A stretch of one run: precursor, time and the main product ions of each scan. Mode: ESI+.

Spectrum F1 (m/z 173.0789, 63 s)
[84.9597, 100] / [125.9862, 49] / [143.9968, 40] / [162.0073, 11] / [150.0146, 8] / [89.9445, 8] / [170.0647, 7] / [165.9794, 6] / [125.9088, 6] / [55.9014, 6] / [167.8101, 5] / [119.9766, 5] / [138.1032, 5] / [109.0065, 5] / [157.0641, 5] / [58.8897, 5] / [55.9120, 5] / [159.9278, 5]

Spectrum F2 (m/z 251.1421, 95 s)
[204.1034, 100] / [148.0775, 64] / [203.1072, 21] / [104.0707, 16] / [147.0809, 12] / [89.9441, 10] / [166.8549, 8] / [228.7486, 7] / [186.0931, 7] / [220.0737, 7] / [114.0219, 7] / [149.9823, 7] / [126.1673, 6] / [166.0178, 6] / [80.9594, 6] / [133.1172, 6] / [189.0519, 6]

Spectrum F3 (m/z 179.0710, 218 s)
[165.0597, 100] / [156.0544, 34] / [136.0759, 14] / [177.0072, 10] / [158.9966, 8] / [57.0699, 5] / [89.9433, 5] / [155.0191, 3] / [71.0164, 3] / [125.9164, 3]

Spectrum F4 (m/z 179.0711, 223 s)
[165.0594, 100] / [156.0541, 41] / [136.0756, 17] / [177.0068, 9] / [158.9963, 7] / [155.0187, 5] / [57.0700, 4]

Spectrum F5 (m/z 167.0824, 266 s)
[84.9599, 100] / [143.9969, 41] / [125.9864, 39] / [162.0077, 7] / [102.9703, 6] / [167.0815, 5] / [121.0648, 5] / [130.0673, 4]

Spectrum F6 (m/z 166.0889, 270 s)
[84.9598, 100] / [125.9862, 43] / [143.9968, 42] / [162.0074, 7] / [102.9704, 5] / [121.0649, 5]

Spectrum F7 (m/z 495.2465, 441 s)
[374.1707, 100] / [284.0662, 23] / [166.0863, 19] / [389.7767, 17] / [389.8059, 8] / [257.3231, 8] / [303.8936, 7] / [472.6781, 7] / [211.9619, 7] / [228.7387, 7] / [453.4595, 7] / [331.0910, 7] / [479.7690, 6] / [257.1986, 6] / [412.4169, 6] / [335.1994, 6] / [365.3166, 6] / [171.9927, 6] / [130.9229, 6] / [300.1174, 6] / [312.8143, 5]

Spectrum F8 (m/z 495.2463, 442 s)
[374.1707, 100] / [284.0658, 23] / [166.0862, 18] / [389.7817, 16] / [472.6962, 11] / [418.7222, 8] / [166.8314, 8] / [143.8890, 8] / [257.3223, 7] / [288.0323, 7] / [125.9217, 7] / [165.0999, 6] / [163.8582, 5]

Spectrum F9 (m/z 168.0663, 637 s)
[84.9599, 100] / [143.9971, 41] / [125.9865, 39] / [162.0076, 7] / [168.0659, 6] / [102.9705, 6]

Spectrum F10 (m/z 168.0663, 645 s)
[84.9600, 100] / [125.9866, 39] / [143.9971, 38] / [168.0658, 8] / [162.0077, 6] / [102.9707, 6]

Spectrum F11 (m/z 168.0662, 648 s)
[84.9600, 100] / [143.9971, 42] / [125.9865, 40] / [162.0079, 8] / [168.0659, 7] / [102.9707, 6]

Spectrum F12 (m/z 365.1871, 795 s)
[268.1340, 100] / [269.1377, 15] / [284.0671, 5]

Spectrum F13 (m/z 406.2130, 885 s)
[275.1397, 100] / [307.1449, 48] / [290.1180, 44] / [174.1283, 32] / [284.0675, 15] / [308.1480, 13] / [389.7863, 13] / [213.1382, 8] / [207.7534, 8] / [329.6715, 7] / [219.9554, 7] / [249.9897, 7] / [373.4421, 6] / [389.8119, 6] / [398.6643, 6] / [322.8576, 5] / [301.6990, 5] / [257.2660, 5] / [389.8333, 5] / [251.7950, 5] / [151.1579, 5] / [269.9278, 5] / [173.1044, 5] / [309.2055, 4] / [226.1725, 4] / [349.8781, 4] / [389.7559, 4] / [194.2455, 4]

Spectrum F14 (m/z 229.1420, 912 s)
[182.0971, 100] / [175.1487, 35] / [193.1595, 31] / [144.0450, 17] / [183.0997, 12] / [169.0986, 9] / [89.9423, 9] / [54.9472, 6] / [169.1891, 6] / [221.0033, 6] / [138.0565, 6] / [85.0349, 6] / [145.8443, 6] / [118.1596, 6] / [91.9930, 5] / [81.0139, 5] / [61.0192, 5] / [109.9378, 5] / [97.9511, 5]

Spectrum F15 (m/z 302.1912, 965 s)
[232.1127, 100] / [233.1165, 14] / [284.0659, 11] / [89.9427, 4] / [302.1919, 3]

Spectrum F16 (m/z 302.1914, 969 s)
[232.1126, 100] / [233.1161, 16] / [284.0675, 15] / [302.1909, 6] / [89.9437, 6] / [89.9685, 5] / [266.7442, 4] / [174.0983, 4] / [223.1861, 4] / [240.1299, 4] / [257.8110, 4] / [263.2860, 4] / [251.1402, 4] / [93.1156, 4] / [257.8042, 3] / [72.0547, 3] / [72.9257, 3]

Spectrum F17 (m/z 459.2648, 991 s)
[232.1120, 100] / [233.1154, 14] / [284.0664, 12] / [413.2592, 10] / [389.7464, 7] / [448.6895, 5] / [389.7833, 5] / [384.4589, 4] / [389.8079, 4] / [165.9926, 4] / [431.8722, 4] / [298.7184, 4] / [249.2939, 3] / [162.1053, 3] / [424.1907, 3] / [143.9668, 3] / [411.1797, 3] / [327.2080, 3] / [186.9638, 3] / [260.0647, 3]

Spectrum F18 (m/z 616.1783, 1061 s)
[557.1639, 100] / [558.1671, 34] / [284.0664, 5] / [543.1506, 3]

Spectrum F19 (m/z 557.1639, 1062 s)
[498.1504, 100] / [499.1532, 33] / [284.0666, 6] / [389.7993, 5] / [539.1520, 5] / [485.1425, 4]

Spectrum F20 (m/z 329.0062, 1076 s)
[252.9979, 100] / [98.9846, 73] / [251.0010, 62] / [174.9928, 58] / [176.9899, 29] / [284.0663, 16] / [252.0040, 14] / [257.2640, 5] / [89.9402, 5] / [190.9853, 4] / [214.1651, 4] / [124.0499, 4] / [143.8749, 4] / [240.8455, 4] / [84.9450, 4] / [307.1035, 4] / [97.0959, 4] / [229.7807, 3] / [83.0007, 3] / [144.9893, 3] / [180.2085, 3] / [143.1619, 3]

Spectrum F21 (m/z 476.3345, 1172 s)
[355.2599, 100] / [284.0669, 14] / [372.2153, 7] / [389.8176, 7] / [418.6780, 6] / [389.7656, 6] / [325.9847, 4] / [373.4517, 4] / [281.2400, 4] / [436.3961, 4] / [309.3307, 4] / [335.1694, 4] / [272.0170, 4] / [328.2231, 4] / [256.8552, 4] / [151.8181, 4] / [264.8287, 3] / [192.8112, 3] / [126.8963, 3]

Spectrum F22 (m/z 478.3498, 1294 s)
[357.2760, 100] / [284.0666, 13] / [389.7923, 9] / [418.6885, 6] / [335.1877, 5] / [143.8809, 5] / [223.2081, 4] / [169.8485, 4] / [346.7991, 4] / [257.8284, 4] / [227.2031, 4] / [351.2410, 4] / [153.0165, 4] / [472.8318, 4] / [203.9692, 3] / [347.6648, 3] / [444.3277, 3] / [348.7091, 3] / [252.7466, 3]

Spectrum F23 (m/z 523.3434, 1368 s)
[402.2681, 100] / [284.0676, 14] / [389.7658, 10] / [418.6607, 5] / [389.7897, 5] / [165.9724, 5] / [448.6501, 4] / [399.1927, 4] / [260.8521, 4] / [384.1454, 4] / [327.9248, 4] / [374.1903, 4] / [326.8860, 3] / [458.4692, 3] / [499.4465, 3] / [184.8004, 3] / [253.8014, 3] / [136.9370, 3]

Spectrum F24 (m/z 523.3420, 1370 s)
[402.2680, 100] / [284.0668, 19] / [389.7745, 9] / [448.6503, 8] / [389.7628, 8] / [140.9019, 5] / [500.7457, 5] / [274.0849, 5] / [160.9927, 5] / [143.8620, 4] / [174.1498, 4] / [399.2305, 4] / [360.8226, 4] / [150.0273, 4] / [481.1732, 4]

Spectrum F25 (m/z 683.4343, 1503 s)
[597.3245, 100] / [598.3278, 26] / [284.0659, 22] / [389.7848, 17] / [419.2268, 15] / [645.9589, 14] / [557.2892, 14] / [228.7395, 9] / [418.6966, 9] / [472.6653, 9] / [435.2218, 7] / [453.1608, 7] / [627.2032, 7] / [677.9726, 6] / [588.0024, 6] / [193.1198, 6] / [282.2421, 6] / [390.7353, 6] / [220.8181, 5] / [310.1104, 5] / [202.2606, 5] / [202.2222, 5]

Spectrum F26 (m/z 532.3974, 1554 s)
[411.3225, 100] / [284.0671, 10] / [389.7320, 5] / [418.6781, 4] / [441.2374, 3] / [249.9981, 3] / [205.8550, 3]

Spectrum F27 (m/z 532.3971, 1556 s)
[411.3225, 100] / [284.0666, 18] / [389.7864, 9] / [389.7292, 7] / [389.7563, 7] / [231.0001, 7] / [425.7693, 6] / [373.4280, 6] / [464.1795, 6] / [159.1659, 5] / [278.9516, 5] / [320.7038, 5] / [359.7276, 5] / [415.3726, 5] / [506.4659, 5] / [224.7728, 5] / [440.0424, 5] / [262.2116, 4] / [249.9848, 4] / [282.2762, 4]

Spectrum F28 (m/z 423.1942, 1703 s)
[279.1752, 100] / [133.0655, 53] / [301.1575, 22] / [280.1788, 15] / [284.0667, 7] / [389.7566, 4] / [319.1672, 3] / [134.0691, 3]

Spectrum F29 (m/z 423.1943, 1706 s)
[279.1752, 100] / [133.0655, 58] / [301.1573, 23] / [280.1785, 13] / [284.0663, 7] / [389.7219, 6] / [302.1605, 4] / [300.1459, 4] / [373.4568, 3]

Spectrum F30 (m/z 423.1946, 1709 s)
[279.1752, 100] / [133.0655, 51] / [301.1578, 23] / [280.1783, 18] / [365.1951, 16] / [284.0673, 9] / [389.7686, 7] / [331.3094, 4] / [134.0689, 3] / [418.6842, 3] / [319.1693, 3]

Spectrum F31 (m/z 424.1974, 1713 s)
[279.1752, 100] / [133.0654, 57] / [301.1573, 26] / [365.1948, 21] / [280.1787, 17] / [284.0668, 11] / [389.7627, 7] / [319.1684, 6] / [302.1598, 4] / [125.9087, 4] / [389.7908, 4] / [361.4309, 4] / [134.0686, 3] / [383.3918, 3] / [199.1047, 3] / [208.7819, 3]

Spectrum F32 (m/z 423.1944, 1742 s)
[301.1574, 100] / [279.1753, 36] / [302.1611, 12] / [319.1682, 9] / [284.0667, 7] / [389.7560, 5] / [249.9903, 4] / [342.1844, 3] / [335.1625, 3] / [280.1773, 3]

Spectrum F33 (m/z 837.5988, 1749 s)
[716.5237, 100] / [284.0674, 20] / [646.0719, 16] / [575.5035, 15] / [389.7286, 13] / [472.6711, 11] / [389.7661, 11] / [418.6974, 9] / [576.4728, 8] / [389.6870, 8] / [239.9183, 8] / [740.3931, 7] / [222.1843, 7] / [653.5314, 7] / [477.4599, 7] / [708.5977, 7] / [779.4911, 7] / [396.8262, 7] / [763.9167, 6] / [346.9220, 6] / [687.2003, 6] / [359.0643, 6] / [241.2606, 6] / [341.9337, 6] / [554.4357, 6] / [586.4149, 6] / [586.3937, 5]

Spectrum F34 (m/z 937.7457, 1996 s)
[655.4914, 100] / [657.5075, 91] / [653.4763, 47] / [337.2365, 31] / [656.4946, 30] / [658.5119, 30] / [284.0672, 21] / [654.4812, 20] / [639.4951, 17] / [335.2198, 13] / [389.7752, 11] / [645.9694, 11] / [641.5104, 11] / [333.2036, 10] / [339.2512, 9] / [640.5051, 9] / [809.5628, 7] / [373.4444, 7] / [556.2450, 6] / [599.1414, 6] / [792.0407, 5] / [433.3711, 5] / [255.9336, 5] / [327.2317, 4] / [263.9744, 4]

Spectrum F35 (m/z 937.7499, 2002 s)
[657.5078, 100] / [655.4913, 94] / [653.4766, 38] / [658.5116, 32] / [656.4951, 32] / [654.4803, 25] / [284.0675, 23] / [337.2357, 22] / [389.7390, 13] / [646.0054, 12] / [809.5623, 10] / [639.4971, 10] / [335.2216, 8] / [333.2053, 8] / [640.4987, 8] / [339.2497, 7] / [613.8937, 7] / [641.5101, 7] / [388.3986, 7] / [254.9854, 7] / [501.0878, 6] / [540.1696, 6] / [250.9201, 6] / [493.3303, 6] / [528.7471, 6] / [426.9386, 6] / [293.7956, 6] / [642.3913, 5] / [251.8695, 5] / [413.1174, 5] / [444.2704, 5] / [453.2983, 5] / [315.3806, 5] / [273.7921, 5]

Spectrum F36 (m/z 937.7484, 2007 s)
[655.4916, 100] / [657.5077, 81] / [653.4761, 51] / [656.4957, 30] / [658.5103, 26] / [654.4785, 23] / [337.2357, 19] / [284.0677, 15] / [639.4961, 13] / [335.2215, 11] / [389.7668, 11] / [646.0656, 10] / [389.7964, 9] / [448.6603, 6] / [333.2054, 6] / [452.2670, 5] / [883.0543, 5] / [816.3300, 5] / [378.8803, 5] / [285.2991, 5] / [583.3577, 5] / [289.8025, 5] / [672.1188, 5] / [467.2900, 5] / [513.4584, 5] / [704.9969, 4] / [373.4521, 4] / [760.1125, 4] / [492.7844, 4]

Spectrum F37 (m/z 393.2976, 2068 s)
[281.1719, 100] / [149.0232, 27] / [150.0266, 17] / [284.0657, 16] / [282.1747, 8] / [167.0339, 7] / [389.7220, 6] / [389.7678, 6] / [249.9903, 6] / [389.7824, 6] / [207.7561, 5] / [335.1637, 5] / [321.9403, 5] / [161.8088, 5] / [182.0557, 5] / [311.7715, 5] / [257.1993, 4] / [168.0887, 4] / [117.9030, 4] / [127.0849, 4] / [320.3684, 4] / [306.7196, 4] / [122.9071, 4] / [389.8123, 4] / [141.1220, 4]

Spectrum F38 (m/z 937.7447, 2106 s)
[655.4905, 100] / [657.5059, 74] / [653.4750, 44] / [656.4939, 34] / [337.2350, 29] / [658.5074, 23] / [654.4781, 18] / [284.0663, 17] / [639.4936, 14] / [335.2200, 12] / [333.2028, 10] / [646.0944, 9] / [389.7439, 7] / [809.5594, 7] / [658.1354, 6] / [641.5139, 6] / [339.2516, 6] / [472.6567, 5] / [373.4579, 5] / [935.1398, 5] / [396.9547, 5] / [911.9733, 5] / [640.4969, 5] / [448.6804, 5] / [593.5061, 5] / [449.4705, 5] / [672.8661, 4] / [791.8876, 4] / [396.2402, 4] / [649.5709, 3]

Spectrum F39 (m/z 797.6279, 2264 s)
[515.3722, 100] / [625.5171, 47] / [516.3765, 26] / [284.0670, 25] / [646.0498, 17] / [626.5200, 15] / [603.5345, 13] / [513.3563, 12] / [389.7787, 12] / [207.7667, 10] / [389.7503, 7] / [782.3279, 7] / [257.2863, 7] / [455.0023, 7] / [537.8035, 7] / [782.5286, 7] / [598.4841, 6] / [420.9591, 6] / [325.7824, 6] / [583.9149, 6] / [257.7468, 6] / [323.1067, 6] / [774.6337, 6] / [272.8607, 6] / [781.7829, 6] / [328.6989, 5] / [271.8189, 5]

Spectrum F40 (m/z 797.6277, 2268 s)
[515.3723, 100] / [625.5178, 49] / [516.3759, 26] / [284.0674, 24] / [646.0302, 17] / [389.7742, 12] / [389.7483, 11] / [626.5203, 11] / [603.5392, 10] / [513.3568, 10] / [389.8088, 8] / [264.1938, 8] / [621.6075, 8] / [302.1659, 7] / [207.7694, 7] / [383.1602, 7] / [530.5944, 7] / [789.0196, 7] / [348.8640, 7] / [526.0845, 7] / [702.4058, 7] / [401.0316, 6] / [457.2904, 6] / [246.9244, 6] / [207.2337, 5]

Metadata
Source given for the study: Actinobacteria
Preparation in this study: Bacterial isolates cultured, extracted, and analysed by LC-MS on a Thermo Exactive mass spectrometer with Dionex UltiMate 3000 U-HPLC.
Data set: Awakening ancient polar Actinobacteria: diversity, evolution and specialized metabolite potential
